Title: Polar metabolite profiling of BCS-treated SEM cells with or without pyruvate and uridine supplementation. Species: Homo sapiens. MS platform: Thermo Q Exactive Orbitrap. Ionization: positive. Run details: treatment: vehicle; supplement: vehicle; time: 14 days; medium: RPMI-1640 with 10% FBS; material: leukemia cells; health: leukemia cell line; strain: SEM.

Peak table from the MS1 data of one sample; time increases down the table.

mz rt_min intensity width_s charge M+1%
399.085 8.27 1.4e5 26 - -
79.006 8.27 8.7e4 6 - -
105.074 8.27 8.2e4 35 - -
200.016 8.27 7.8e4 44 - -
140.070 8.27 7.8e4 6 - -
350.119 8.27 7.5e4 6 - -
160.060 8.27 7.3e4 26 - -
284.196 8.27 7.1e4 59 - -
810.126 8.30 3.0e5 13 1 32
227.102 8.30 2.1e5 13 - -
146.165 8.30 1.9e5 15 - -
645.012 8.30 1.8e5 7 - -
344.089 8.30 1.7e5 9 - -
322.007 8.30 1.7e5 10 - -
167.033 8.30 1.3e5 24 - -
605.058 8.30 1.3e5 10 - -
366.973 8.30 1.2e5 12 - -
349.086 8.30 1.1e5 15 - -
530.048 8.30 1.0e5 10 - -
112.039 8.30 1.0e5 22 - -
641.005 8.30 9.7e4 7 - -
150.076 8.30 8.3e4 9 - -
276.194 8.30 7.6e4 27 - -
185.044 8.30 6.8e4 16 - -
120.044 8.30 6.3e4 12 - -
206.102 8.30 5.9e4 30 - -
244.117 8.30 5.8e4 23 - -
293.037 8.32 4.4e5 13 - -
707.068 8.32 4.3e5 12 - -
122.096 8.32 4.2e5 254 - -
305.000 8.32 3.5e5 12 - -
360.966 8.32 3.0e5 9 - -
340.985 8.32 2.8e5 10 - -
194.084 8.32 2.5e5 19 - -
258.044 8.32 2.5e5 6 - -
168.076 8.32 2.1e5 10 - -
289.030 8.32 1.3e5 10 - -
332.059 8.32 1.2e5 13 - -
230.045 8.32 1.2e5 13 - -
174.031 8.32 1.1e5 7 - -
300.993 8.32 1.1e5 9 - -
229.956 8.32 9.9e4 9 - -
384.147 8.32 9.3e4 9 - -
356.959 8.32 8.7e4 7 - -
174.046 8.32 7.8e4 7 - -
262.999 8.32 7.4e4 9 - -
255.058 8.32 6.5e4 15 - -
139.075 8.32 6.3e4 60 - -
197.117 8.32 5.4e4 15 - -
130.050 8.35 5.9e5 16 - -
132.065 8.35 4.8e5 16 - -
283.048 8.35 4.2e5 13 - -
307.064 8.35 3.6e5 10 1 18
181.037 8.35 3.0e5 13 - -
84.044 8.35 2.9e5 18 - -
395.044 8.35 2.8e5 12 - -
183.086 8.35 2.7e5 7 - -
168.011 8.35 2.6e5 13 - -
128.045 8.35 2.5e5 12 - -
721.048 8.35 2.4e5 12 - -
194.117 8.35 2.1e5 190 - -
244.081 8.35 1.8e5 12 - -
219.061 8.35 1.4e5 6 - -
138.055 8.35 1.4e5 13 - -
289.054 8.35 1.2e5 12 - -
658.062 8.35 1.2e5 10 - -
397.041 8.35 1.1e5 10 - -
532.065 8.35 1.1e5 9 - -
118.013 8.35 1.0e5 10 - -
329.046 8.35 9.7e4 16 - -
269.210 8.35 8.7e4 32 - -
250.999 8.35 8.3e4 83 - -
383.091 8.35 7.8e4 18 - -
88.063 8.35 7.1e4 13 - -
111.007 8.37 5.8e5 10 - -
497.058 8.37 5.7e5 12 - -
501.052 8.37 5.7e5 12 - -
391.051 8.37 5.5e5 12 - -
393.048 8.37 5.4e5 13 - -
242.086 8.37 5.2e5 9 - -
147.028 8.37 5.1e5 6 - -
128.034 8.37 4.9e5 10 - -
287.042 8.37 4.4e5 13 - -
250.091 8.37 4.3e5 22 - -
442.057 8.37 4.3e5 12 - -
129.018 8.37 4.0e5 9 - -
90.055 8.37 3.7e5 10 - -
215.066 8.37 3.6e5 9 - -
164.055 8.37 3.6e5 16 - -
450.045 8.37 3.5e5 10 - -
162.039 8.37 3.5e5 12 - -
189.039 8.37 3.5e5 9 - -
224.076 8.37 3.3e5 10 - -
157.013 8.37 3.2e5 10 - -
176.055 8.37 3.2e5 9 - -
503.049 8.37 3.0e5 12 - -
195.061 8.37 2.8e5 19 - -
250.987 8.37 2.8e5 36 - -
344.039 8.37 2.7e5 13 - -
240.070 8.37 2.5e5 7 - -
